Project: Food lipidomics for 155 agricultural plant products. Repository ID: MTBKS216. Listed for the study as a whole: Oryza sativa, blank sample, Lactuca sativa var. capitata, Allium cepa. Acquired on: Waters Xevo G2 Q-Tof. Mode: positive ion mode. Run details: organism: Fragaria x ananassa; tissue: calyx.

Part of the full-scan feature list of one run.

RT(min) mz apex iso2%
6.88 719.717 7.3e2 -
6.88 778.546 6.4e2 -
6.88 864.738 6.2e2 -
6.88 589.527 5.6e2 -
6.88 398.382 4.6e2 -
6.88 167.032 4.5e2 -
6.88 795.660 4.3e2 -
6.88 427.386 3.9e2 -
6.88 183.151 3.4e2 -
6.89 391.283 1.7e3 -
6.89 624.623 1.1e3 -
6.89 796.806 9.2e2 -
6.89 543.505 9.2e2 -
6.89 1464.996 5.7e2 -
6.89 128.109 4.7e2 -
6.89 712.496 4.7e2 -
6.89 874.580 4.7e2 -
6.89 976.809 3.4e2 -
6.90 557.526 1.3e3 -
6.90 623.613 8.4e2 -
6.90 170.128 7.8e2 -
6.90 805.724 6.3e2 -
6.90 293.210 5.4e2 -
6.90 972.524 5.0e2 -
6.90 531.514 3.6e2 -
6.90 887.739 3.4e2 -
6.90 786.739 3.2e2 -
6.91 907.763 1.6e3 -
6.91 607.590 1.1e3 -
6.91 923.679 3.9e2 -
6.91 737.636 3.2e2 -
6.92 879.701 1.4e3 -
6.92 745.748 1.1e3 -
6.92 922.697 6.7e2 -
6.92 854.710 5.1e2 -
6.92 882.743 4.4e2 -
6.92 768.674 4.0e2 -
6.92 1011.853 3.5e2 -
6.93 907.749 1.5e3 -
6.93 727.720 9.0e2 -
6.93 1441.988 5.6e2 -
6.93 703.661 5.5e2 -
6.93 784.578 5.3e2 -
6.93 942.801 3.4e2 -
6.93 822.736 1.1e3 -
6.93 745.735 9.5e2 -
6.93 822.785 7.8e2 -
6.93 883.666 7.1e2 -
6.93 821.797 6.1e2 -
6.93 730.663 5.7e2 -
6.93 890.730 4.9e2 -
6.93 779.645 4.3e2 -
6.94 591.605 1.3e3 -
6.94 271.244 1.1e3 -
6.94 821.716 1.1e3 -
6.94 767.647 6.7e2 -
6.94 920.756 6.2e2 -
6.94 892.757 5.5e2 -
6.94 867.621 4.2e2 -
6.94 758.566 3.9e2 -
6.94 716.510 3.7e2 -
6.95 602.548 1.2e3 -
6.95 139.121 8.4e2 -
6.95 609.626 6.5e2 -
6.95 720.625 4.7e2 -
6.95 481.421 3.9e2 -
6.95 916.790 5.3e2 -
6.95 779.549 4.9e2 -
6.95 649.586 3.6e2 -
6.95 407.359 3.4e2 -
6.96 884.675 6.1e2 -
6.96 850.717 6.0e2 -
6.96 543.490 5.1e2 -
6.96 750.657 5.1e2 -
6.96 756.552 4.0e2 -
6.96 892.702 3.7e2 -
6.96 881.774 3.4e2 -
6.96 573.531 1.1e3 -
6.96 667.630 8.5e2 -
6.96 1466.992 7.2e2 -
6.96 724.648 5.2e2 -
6.96 975.822 4.3e2 -
6.96 721.629 3.9e2 -
6.97 637.611 1.3e3 -
6.97 883.687 6.2e2 -
6.97 886.748 5.9e2 -
6.97 712.491 5.3e2 -
6.97 922.742 3.5e2 -
6.97 521.519 1.1e3 -
6.97 170.131 9.5e2 -
6.97 674.592 9.3e2 -
6.97 747.605 8.6e2 -
6.97 591.614 8.3e2 -
6.97 425.375 8.2e2 -
6.97 713.638 7.1e2 -
6.97 855.504 4.2e2 -
6.97 691.636 3.9e2 -
6.97 437.467 3.9e2 -
6.97 393.352 3.7e2 -
6.97 766.688 3.7e2 -
